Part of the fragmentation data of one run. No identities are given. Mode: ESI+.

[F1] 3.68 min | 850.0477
Intense [above 20% of base peak]: [808.000]
Moderate [5-20%]: [211.149,338.936,381.113,478.844,496.269,643.817,693.110,809.002,809.999]

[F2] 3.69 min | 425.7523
Intense [above 20% of base peak]: [227.923,267.056,271.081,280.860,303.103,340.068,375.195,390.183,403.211,406.153]

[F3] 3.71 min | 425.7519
Intense [above 20% of base peak]: [205.085,221.135,246.075,271.060,303.114,336.994,386.835,403.225,409.138,423.191]

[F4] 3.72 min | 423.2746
Intense [above 20% of base peak]: [166.051,173.025,188.089,276.890,285.178,296.205,330.907,347.180,359.170,403.208]

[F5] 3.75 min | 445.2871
Intense [above 20% of base peak]: [192.035,192.100,197.165,198.084,217.154,247.108,339.088,356.035,356.171,359.183]

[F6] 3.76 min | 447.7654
Intense [above 20% of base peak]: [171.034,221.134,230.937,257.150,262.968,284.137,321.123,341.184,343.209,357.045]

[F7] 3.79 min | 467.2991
Intense [above 20% of base peak]: [177.110,240.123,251.990,255.157,259.130,306.156,324.900,328.826,331.167,337.165]

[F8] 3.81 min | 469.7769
Intense [above 20% of base peak]: [171.119,185.073,196.081,237.051,242.824,251.010,284.152,343.238,359.184,447.227]

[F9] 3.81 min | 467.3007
Intense [above 20% of base peak]: [208.107,292.124,300.998,333.086,389.076,430.983,431.080,435.228,439.152,451.777]

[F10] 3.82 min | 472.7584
Intense [above 20% of base peak]: [246.136,322.694,351.000,354.263,355.163,362.062,393.100,420.173,421.014,469.743]

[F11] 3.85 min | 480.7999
Intense [above 20% of base peak]: [183.114,187.079,211.114,268.124,282.186,308.893,321.145,342.204,436.217,443.231]

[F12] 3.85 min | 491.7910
Intense [above 20% of base peak]: [240.115,305.148,336.885,342.368,353.208,386.870,412.162,435.215,469.246,490.222]

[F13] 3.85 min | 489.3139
Intense [above 20% of base peak]: [201.096,219.099,241.063,285.154,304.026,313.120,332.134,359.181,375.006,469.750]

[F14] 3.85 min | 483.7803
Intense [above 20% of base peak]: [176.100,192.100,194.089,287.035,305.158,383.163,440.044,448.039,466.330,475.222]

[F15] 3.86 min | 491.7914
Intense [above 20% of base peak]: [186.112,218.100,240.111,262.168,290.783,306.150,389.851,398.843,463.248,469.736]

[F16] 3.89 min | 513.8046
Intense [above 20% of base peak]: [208.102,222.083,271.108,288.097,319.990,354.865,380.926,419.242,420.226,497.738]

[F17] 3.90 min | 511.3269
Intense [above 20% of base peak]: [213.126,219.118,261.077,291.117,387.983,424.492,424.969,432.475,453.131,488.488]

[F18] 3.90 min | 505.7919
Intense [above 20% of base peak]: [176.099,273.152,327.922,334.963,339.153,347.224,373.201,391.190,424.493,471.219]

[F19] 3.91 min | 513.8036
Intense [above 20% of base peak]: [223.100,254.023,261.167,266.975,284.136,300.207,347.068,372.876,491.746,494.211]

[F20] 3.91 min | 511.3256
Intense [above 20% of base peak]: [201.069,307.018,322.215,325.001,329.025,331.165,334.158,339.022,457.949,471.071]

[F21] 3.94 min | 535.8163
Intense [above 20% of base peak]: [177.113,219.133,283.176,300.119,303.126,355.077,361.185,458.969,503.094,523.264]

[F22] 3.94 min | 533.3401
Intense [above 20% of base peak]: [219.124,261.128,297.143,300.929,329.161,332.133,417.162,422.200,479.250,491.047]

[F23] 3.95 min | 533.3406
Intense [above 20% of base peak]: [229.103,340.229,342.120,375.179,395.218,395.480,470.478,481.265,495.187,498.231]

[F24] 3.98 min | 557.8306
Intense [above 20% of base peak]: [177.113,221.132,224.155,250.056,287.141,293.897,446.916,479.253,495.158,497.195]

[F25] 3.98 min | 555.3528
Intense [above 20% of base peak]: [177.109,239.147,272.130,340.171,348.168,422.862,448.891,465.955,471.924,480.470]

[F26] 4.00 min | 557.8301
Intense [above 20% of base peak]: [177.119,221.139,276.097,359.115,375.196,411.212,435.266,457.236,510.493,556.307]

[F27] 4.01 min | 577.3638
Intense [above 20% of base peak]: [239.147,265.158,283.173,292.911,327.199,339.121,347.170,391.201,393.222,424.275]

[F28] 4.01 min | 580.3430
Intense [above 20% of base peak]: [239.148,240.109,242.937,325.165,386.092,463.248,486.895,492.169,522.533,547.123]

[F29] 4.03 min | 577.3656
Intense [above 20% of base peak]: [199.106,253.073,272.060,378.929,391.017,438.487,442.855,480.163,507.508,555.558]

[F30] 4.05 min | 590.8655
Intense [above 20% of base peak]: [177.113,221.134,257.183,299.195,324.099,329.327,391.081,445.658,450.418,475.053]

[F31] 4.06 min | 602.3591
Intense [above 20% of base peak]: [177.110,213.120,254.911,311.086,419.230,426.396,434.248,441.007,551.291,577.234]

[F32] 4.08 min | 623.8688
Intense [above 20% of base peak]: [622.024]
Moderate [5-20%]: [188.103,221.142,305.152,410.921,422.971,503.293,511.325,561.459,595.192]

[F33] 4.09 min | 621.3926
Intense [above 20% of base peak]: [177.111,188.106,221.140,238.161,243.150,309.190,398.219,453.985,479.245,566.723]

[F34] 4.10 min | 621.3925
Intense [above 20% of base peak]: [177.119,199.120,221.135,305.115,347.088,353.148,395.015,518.346,569.172,603.403]

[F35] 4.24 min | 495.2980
Intense [above 20% of base peak]: [177.129,196.089,231.009,262.129,330.077,344.706,349.198,401.084,435.222,455.047]

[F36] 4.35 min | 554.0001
Intense [above 20% of base peak]: [261.127,268.953,314.981,392.206,442.241,447.225,454.037,469.249,483.159,519.037]

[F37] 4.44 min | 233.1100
Intense [above 20% of base peak]: [233.111]
Moderate [5-20%]: [190.090,199.143,207.048,231.013]

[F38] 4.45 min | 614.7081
Intense [above 20% of base peak]: [209.116,293.209,299.144,453.242]
Moderate [5-20%]: [189.123,300.165,308.088,315.167,368.229,471.277]

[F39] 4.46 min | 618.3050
Intense [above 20% of base peak]: [196.077,209.115,261.170,293.209,299.138,393.214,453.240,454.242,525.287,570.338]

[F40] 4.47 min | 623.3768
Intense [above 20% of base peak]: [179.143,188.106,215.033,255.110,307.225,431.271,462.788,562.357,579.303,616.294]

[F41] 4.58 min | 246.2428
Intense [above 20% of base peak]: [202.219,228.232,246.240]
Moderate [5-20%]: [187.071,189.047,203.229,211.064,229.179,229.221,244.208]

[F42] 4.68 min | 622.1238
Intense [above 20% of base peak]: [201.114,211.122,221.140,231.066,287.141,292.166,395.209,480.502,500.792,572.297]

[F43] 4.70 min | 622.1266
Intense [above 20% of base peak]: [177.112,195.120,214.057,221.142,409.217,437.237,525.287,526.657,536.274,602.340]

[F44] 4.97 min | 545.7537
Intense [above 20% of base peak]: [177.114,218.103,277.102,284.136,306.155,393.213,469.247,481.258,525.297,526.288]

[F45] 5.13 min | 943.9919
Intense [above 20% of base peak]: [943.996]
Moderate [5-20%]: [238.864,294.897,416.418,432.069,713.125,724.793,810.143,814.776,914.322]

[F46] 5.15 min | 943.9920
Intense [above 20% of base peak]: [944.002]
Moderate [5-20%]: [297.970,395.981,498.488,633.140,744.956,776.997,789.575,789.648,884.867]

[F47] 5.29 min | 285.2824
Intense [above 20% of base peak]: [240.231]
Moderate [5-20%]: [173.086,209.008,222.099,226.997,231.019,241.241,245.108,259.178,266.959]

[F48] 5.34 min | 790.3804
Intense [above 20% of base peak]: [267.130,387.176,388.183,409.160]
Moderate [5-20%]: [281.104,389.219,394.698,410.164,541.020,592.974]

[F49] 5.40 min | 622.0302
Intense [above 20% of base peak]: [475.989,622.031]
Moderate [5-20%]: [318.941,363.042,393.971,433.906,513.060,539.997,549.766,551.317]

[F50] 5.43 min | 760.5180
Intense [above 20% of base peak]: [350.265,575.501,576.499]
Moderate [5-20%]: [277.015,401.223,444.725,451.209,492.742,532.999,573.501]

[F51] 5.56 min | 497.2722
Intense [above 20% of base peak]: [497.271]
Moderate [5-20%]: [183.042,192.842,333.182,380.067,385.192,387.232,435.300,454.885,456.138]

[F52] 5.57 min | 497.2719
Intense [above 20% of base peak]: [497.273]
Moderate [5-20%]: [247.152,377.229,379.290,382.900,437.237,441.792,457.057,478.144,495.273]

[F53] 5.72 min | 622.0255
Intense [above 20% of base peak]: [622.033]
Moderate [5-20%]: [328.988,338.137,363.224,464.449,471.161,471.800,475.989,561.013,589.676]

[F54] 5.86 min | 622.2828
Intense [above 20% of base peak]: [240.171,502.234,562.260,563.274,622.290]
Moderate [5-20%]: [199.116,303.135,478.021,563.251,564.267]

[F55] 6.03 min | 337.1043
Intense [above 20% of base peak]: [337.100]
Moderate [5-20%]: [173.137,182.089,187.032,204.139,247.023,252.140,256.265,277.142,304.191]

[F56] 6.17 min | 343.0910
Intense [above 20% of base peak]: [261.015]
Moderate [5-20%]: [213.073,233.018,243.008,243.058,259.816,262.015,271.107,301.162,341.245]

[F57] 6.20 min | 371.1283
Intense [above 20% of base peak]: [317.142,335.154,353.162]
Moderate [5-20%]: [216.974,321.087,326.923,336.155,351.267,351.299,356.179]

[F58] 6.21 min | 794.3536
Intense [above 20% of base peak]: [734.333,794.350]
Moderate [5-20%]: [179.084,292.219,293.204,352.225,510.133,537.258,674.307,735.337]

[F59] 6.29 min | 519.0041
Intense [above 20% of base peak]: [184.074,395.488]
Moderate [5-20%]: [247.204,331.226,337.271,369.342,386.473,432.050,461.192,498.495]

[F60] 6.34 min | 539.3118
Intense [above 20% of base peak]: [483.248,502.325]
Moderate [5-20%]: [455.181,456.185,473.204,474.194,484.251]
Faint [below 5%]: [223.147,468.205,502.258]

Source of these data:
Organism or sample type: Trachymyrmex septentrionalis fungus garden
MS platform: maXis
Study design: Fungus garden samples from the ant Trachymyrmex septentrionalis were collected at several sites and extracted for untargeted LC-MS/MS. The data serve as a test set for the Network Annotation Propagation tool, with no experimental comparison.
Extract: dichloromethane/methanol
Material: fungus garden
Method: C18 reversed phase, ESI, maXis Q-TOF
Study: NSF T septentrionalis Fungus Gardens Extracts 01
